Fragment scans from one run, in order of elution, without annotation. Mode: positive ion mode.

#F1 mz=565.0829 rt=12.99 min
| m/e | Abund |
| ---: | ---: |
| 89.0601 | 12 |
| 116.9681 | 57 |
| 118.9838 | 4 |
| 133.0854 | 5 |
| 195.0359 | 100 |
| 268.9500 | 7 |
| 310.9958 | 6 |
| 329.0073 | 10 |
| 371.0539 | 70 |

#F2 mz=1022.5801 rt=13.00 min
| m/e | Abund |
| ---: | ---: |
| 86.0969 | 26 |
| 91.0547 | 4 |
| 92.0626 | 4 |
| 95.0859 | 4 |
| 146.9816 | 38 |
| 184.0731 | 6 |
| 623.5031 | 6 |
| 645.4843 | 41 |
| 646.4867 | 6 |
| 769.4774 | 12 |
| 828.5505 | 100 |
| 829.5523 | 18 |

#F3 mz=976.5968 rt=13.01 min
| m/e | Abund |
| ---: | ---: |
| 86.0970 | 16 |
| 124.9997 | 10 |
| 184.0732 | 100 |
| 782.5701 | 24 |
| 783.5729 | 6 |

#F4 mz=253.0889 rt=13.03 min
| m/e | Abund |
| ---: | ---: |
| 59.0611 | 100 |
| 108.9268 | 52 |
| 116.9681 | 55 |
| 126.9370 | 9 |
| 132.9629 | 14 |
| 150.9552 | 6 |
| 168.9837 | 35 |
| 195.0359 | 47 |

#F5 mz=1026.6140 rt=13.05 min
| m/e | Abund |
| ---: | ---: |
| 86.0970 | 18 |
| 124.9999 | 11 |
| 184.0732 | 100 |
| 832.5838 | 32 |
| 833.5863 | 8 |

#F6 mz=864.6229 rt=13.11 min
| m/e | Abund |
| ---: | ---: |
| 86.0969 | 16 |
| 124.9998 | 11 |
| 184.0732 | 100 |
| 185.0766 | 5 |
| 806.5674 | 15 |

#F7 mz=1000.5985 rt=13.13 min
| m/e | Abund |
| ---: | ---: |
| 86.0970 | 17 |
| 124.9999 | 10 |
| 184.0732 | 100 |
| 806.5682 | 29 |
| 807.5710 | 5 |

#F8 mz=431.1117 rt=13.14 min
| m/e | Abund |
| ---: | ---: |
| 92.0207 | 9 |
| 116.9682 | 100 |
| 134.9786 | 9 |
| 195.0361 | 90 |
| 237.0826 | 77 |

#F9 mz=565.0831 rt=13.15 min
| m/e | Abund |
| ---: | ---: |
| 89.0601 | 4 |
| 116.9681 | 58 |
| 195.0359 | 100 |
| 268.9497 | 7 |
| 310.9962 | 6 |
| 329.0070 | 9 |
| 371.0539 | 72 |

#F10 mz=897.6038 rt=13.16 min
| m/e | Abund |
| ---: | ---: |
| 86.0969 | 15 |
| 124.9999 | 8 |
| 184.0731 | 100 |
| 703.5740 | 14 |

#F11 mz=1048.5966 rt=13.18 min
| m/e | Abund |
| ---: | ---: |
| 86.0970 | 26 |
| 92.0227 | 10 |
| 146.9817 | 33 |
| 184.0734 | 10 |
| 671.4990 | 37 |
| 672.5037 | 7 |
| 795.4964 | 13 |
| 854.5659 | 100 |
| 855.5672 | 19 |

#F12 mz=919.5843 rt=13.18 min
| m/e | Abund |
| ---: | ---: |
| 71.0735 | 4 |
| 86.0969 | 29 |
| 146.9816 | 26 |
| 542.4899 | 73 |
| 543.4924 | 12 |
| 666.4821 | 29 |
| 667.4822 | 5 |
| 725.5555 | 100 |
| 726.5591 | 21 |

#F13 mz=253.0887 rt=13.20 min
| m/e | Abund |
| ---: | ---: |
| 59.0612 | 100 |
| 108.9268 | 68 |
| 116.9681 | 73 |
| 126.9369 | 9 |
| 132.9630 | 18 |
| 150.9560 | 10 |
| 168.9839 | 38 |
| 195.0359 | 43 |
| 211.0312 | 7 |

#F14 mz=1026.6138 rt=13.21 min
| m/e | Abund |
| ---: | ---: |
| 86.0969 | 18 |
| 124.9998 | 11 |
| 184.0731 | 100 |
| 832.5837 | 30 |
| 833.5876 | 7 |

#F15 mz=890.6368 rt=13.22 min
| m/e | Abund |
| ---: | ---: |
| 86.0968 | 15 |
| 124.9998 | 8 |
| 184.0730 | 100 |
| 832.5820 | 18 |

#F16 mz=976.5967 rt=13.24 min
| m/e | Abund |
| ---: | ---: |
| 86.0968 | 13 |
| 124.9997 | 11 |
| 184.0731 | 100 |
| 782.5684 | 35 |
| 783.5691 | 8 |

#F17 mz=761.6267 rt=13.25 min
| m/e | Abund |
| ---: | ---: |
| 86.0969 | 16 |
| 124.9997 | 7 |
| 184.0731 | 100 |
| 703.5740 | 10 |

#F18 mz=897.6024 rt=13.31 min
| m/e | Abund |
| ---: | ---: |
| 86.0969 | 14 |
| 124.9998 | 8 |
| 184.0731 | 100 |
| 703.5739 | 13 |

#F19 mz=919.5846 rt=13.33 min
| m/e | Abund |
| ---: | ---: |
| 86.0969 | 28 |
| 146.9815 | 27 |
| 542.4902 | 74 |
| 543.4929 | 12 |
| 666.4818 | 30 |
| 667.4828 | 5 |
| 725.5557 | 100 |
| 726.5592 | 19 |

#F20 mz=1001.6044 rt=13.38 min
| m/e | Abund |
| ---: | ---: |
| 86.0969 | 20 |
| 124.9999 | 9 |
| 184.0731 | 100 |
| 185.0768 | 6 |
| 806.5691 | 13 |
| 807.5707 | 16 |
| 808.5787 | 8 |

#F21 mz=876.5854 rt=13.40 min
| m/e | Abund |
| ---: | ---: |
| 86.0968 | 22 |
| 124.9997 | 9 |
| 184.0730 | 100 |
| 876.5867 | 12 |

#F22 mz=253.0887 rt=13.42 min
| m/e | Abund |
| ---: | ---: |
| 59.0611 | 100 |
| 108.9267 | 58 |
| 116.9681 | 54 |
| 126.9372 | 10 |
| 132.9628 | 22 |
| 150.9555 | 10 |
| 168.9838 | 36 |
| 193.0024 | 6 |
| 195.0358 | 49 |

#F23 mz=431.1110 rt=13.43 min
| m/e | Abund |
| ---: | ---: |
| 116.9681 | 100 |
| 134.9785 | 8 |
| 195.0360 | 95 |
| 237.0824 | 72 |

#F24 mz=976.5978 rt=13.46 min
| m/e | Abund |
| ---: | ---: |
| 86.0969 | 17 |
| 124.9998 | 10 |
| 184.0730 | 100 |
| 782.5681 | 29 |
| 783.5717 | 5 |

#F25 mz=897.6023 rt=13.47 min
| m/e | Abund |
| ---: | ---: |
| 86.0969 | 14 |
| 124.9997 | 7 |
| 184.0730 | 100 |
| 703.5737 | 14 |

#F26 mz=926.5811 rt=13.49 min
| m/e | Abund |
| ---: | ---: |
| 86.0969 | 15 |
| 124.9998 | 8 |
| 184.0731 | 100 |
| 732.5527 | 24 |
| 733.5572 | 5 |

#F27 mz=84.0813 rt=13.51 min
| m/e | Abund |
| ---: | ---: |
| 53.0030 | 68 |
| 53.9982 | 7 |
| 54.0109 | 7 |
| 55.0550 | 100 |
| 56.0583 | 10 |
| 63.0897 | 7 |
| 67.0764 | 6 |
| 67.9901 | 7 |
| 74.0467 | 7 |
| 84.0813 | 80 |

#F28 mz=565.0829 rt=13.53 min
| m/e | Abund |
| ---: | ---: |
| 89.0601 | 13 |
| 92.0209 | 6 |
| 116.9680 | 52 |
| 118.9836 | 4 |
| 133.0857 | 6 |
| 195.0359 | 100 |
| 268.9499 | 6 |
| 310.9957 | 7 |
| 329.0069 | 9 |
| 371.0538 | 64 |
| 547.3309 | 4 |

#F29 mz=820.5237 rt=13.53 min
| m/e | Abund |
| ---: | ---: |
| 86.0969 | 29 |
| 124.9998 | 10 |
| 162.9553 | 5 |
| 184.0731 | 100 |

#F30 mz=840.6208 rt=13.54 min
| m/e | Abund |
| ---: | ---: |
| 86.0969 | 15 |
| 124.9997 | 7 |
| 184.0731 | 100 |
| 782.5689 | 14 |

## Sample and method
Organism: Homo sapiens
Mass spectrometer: Q-Exactive MS
Study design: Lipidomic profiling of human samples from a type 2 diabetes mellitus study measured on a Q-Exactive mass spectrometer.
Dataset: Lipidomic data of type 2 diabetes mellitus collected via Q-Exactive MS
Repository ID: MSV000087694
